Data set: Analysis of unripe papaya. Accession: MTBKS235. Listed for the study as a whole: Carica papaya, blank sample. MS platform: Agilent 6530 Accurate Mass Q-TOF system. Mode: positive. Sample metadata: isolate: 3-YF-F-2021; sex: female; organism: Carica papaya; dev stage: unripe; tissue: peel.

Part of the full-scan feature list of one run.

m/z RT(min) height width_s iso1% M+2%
112.958 44.25 1.5e3 14 - -
158.002 44.26 2.0e3 10 - -
97.934 44.28 1.7e3 7 - -
98.012 44.28 1.8e3 22 - -
157.999 44.28 2.0e3 1 - -
142.963 44.29 1.8e3 3 - -
138.971 44.29 1.3e3 5 - -
223.987 44.30 1.4e3 12 - -
96.963 44.32 1.2e3 2 - -
100.931 44.33 1.4e3 4 - -
125.965 44.33 2.8e3 37 - -
138.972 44.34 1.4e3 2 - -
694.140 44.35 1.2e3 16 - -
287.888 44.37 1.8e3 21 - -
100.932 44.37 1.5e3 2 - -
924.014 44.37 3.1e3 20 - -
123.966 44.38 1.5e3 16 - -
97.933 44.38 1.2e3 8 - -
408.308 44.38 1.2e3 7 - -
100.954 44.41 1.3e3 2 - -
101.071 44.41 1.6e3 16 - -
139.967 44.42 1.9e3 18 - -
98.963 44.49 2.4e3 15 - -
146.979 44.50 1.2e3 11 - -
121.139 44.50 2.4e3 20 - -
154.970 44.50 1.8e3 2 - -
175.976 44.51 1.5e3 29 - -
172.963 44.52 1.3e3 12 - -
112.959 44.52 1.3e3 7 - -
100.956 44.55 1.3e3 5 - -
112.959 44.55 1.4e3 8 - -
142.962 44.57 2.0e3 24 - -
246.864 44.58 1.2e3 2 - -
121.139 44.59 2.3e3 20 - -
100.931 44.59 1.4e3 8 - -
96.961 44.61 1.5e3 20 - -
138.974 44.63 1.2e3 2 - -
96.964 44.65 1.4e3 2 - -
99.968 44.66 1.4e3 2 - -
98.012 44.68 1.7e3 17 - -
